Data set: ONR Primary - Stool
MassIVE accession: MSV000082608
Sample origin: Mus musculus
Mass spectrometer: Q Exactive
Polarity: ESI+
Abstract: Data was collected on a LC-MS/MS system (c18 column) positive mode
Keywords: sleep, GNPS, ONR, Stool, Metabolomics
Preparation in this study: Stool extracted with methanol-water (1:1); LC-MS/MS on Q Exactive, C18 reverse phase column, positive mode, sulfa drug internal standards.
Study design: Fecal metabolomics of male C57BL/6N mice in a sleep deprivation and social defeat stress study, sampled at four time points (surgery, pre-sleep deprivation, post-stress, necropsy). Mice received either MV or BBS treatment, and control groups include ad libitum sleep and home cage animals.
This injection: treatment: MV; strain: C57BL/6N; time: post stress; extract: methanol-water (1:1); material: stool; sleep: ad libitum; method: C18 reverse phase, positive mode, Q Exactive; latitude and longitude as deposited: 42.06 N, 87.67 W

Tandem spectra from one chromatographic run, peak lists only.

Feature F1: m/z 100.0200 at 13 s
57.935 3
58.933 4
58.954 4
58.998 85
59.941 7
59.999 5
77.008 63
78.009 3
82.014 100
83.014 4
88.004 3
95.019 13

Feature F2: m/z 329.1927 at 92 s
70.065 7
82.872 6
86.097 6
110.071 10
229.153 8
282.180 8
329.192 100

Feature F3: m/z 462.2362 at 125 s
57.969 5
59.965 5
70.066 7
129.977 6
137.988 6
157.835 7
173.172 6
444.227 10
462.236 100

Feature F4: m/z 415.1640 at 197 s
70.065 100
72.081 81
84.081 82
86.097 44
88.040 26
107.049 34
110.071 29
130.050 29
131.086 26
220.134 85
248.066 30
250.144 48
271.057 38
375.177 36

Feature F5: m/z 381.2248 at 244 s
69.070 2
70.065 4
79.054 3
84.081 3
95.086 4
107.086 5
121.101 3
124.078 3
135.081 3
149.133 4
156.139 4
187.172 3
228.048 4
363.222 3
381.225 100

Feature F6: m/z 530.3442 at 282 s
76.040 3
81.070 4
114.886 3
512.336 5
530.349 100

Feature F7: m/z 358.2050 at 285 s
56.965 3
67.055 2
81.070 3
93.070 2
95.086 3
293.268 3
311.276 5
317.178 45
318.181 4
333.175 4
335.189 100
336.192 7
353.200 14
358.205 4

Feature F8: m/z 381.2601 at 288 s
67.055 4
69.070 5
72.081 7
81.070 8
95.086 8
105.070 6
133.101 6
135.116 4
147.117 5
155.165 4
159.117 5
170.070 4
174.833 4
192.947 4
206.085 4
316.222 5
319.259 7
381.262 100

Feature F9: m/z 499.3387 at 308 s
95.086 10
100.094 6
121.101 10
126.022 12
133.102 7
135.117 8
157.101 7
173.132 10
187.148 9
201.128 9
270.725 6
294.034 7
337.255 8
391.429 7
481.295 9
499.345 100

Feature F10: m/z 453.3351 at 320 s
81.070 31
95.085 74
107.085 44
109.101 88
119.086 36
121.101 48
133.101 32
135.117 35
145.101 38
147.117 39
149.132 32
159.117 41
161.132 41
173.133 40
187.148 39
201.163 42
203.179 53
453.339 100

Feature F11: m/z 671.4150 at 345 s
92.989 71
126.956 76
139.991 83
214.826 100
452.376 84
596.998 81
630.919 77

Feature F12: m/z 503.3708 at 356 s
55.055 4
67.055 7
71.086 6
81.070 9
91.054 5
95.085 7
99.080 5
104.107 11
105.070 6
109.102 5
121.101 6
197.150 5
503.371 100
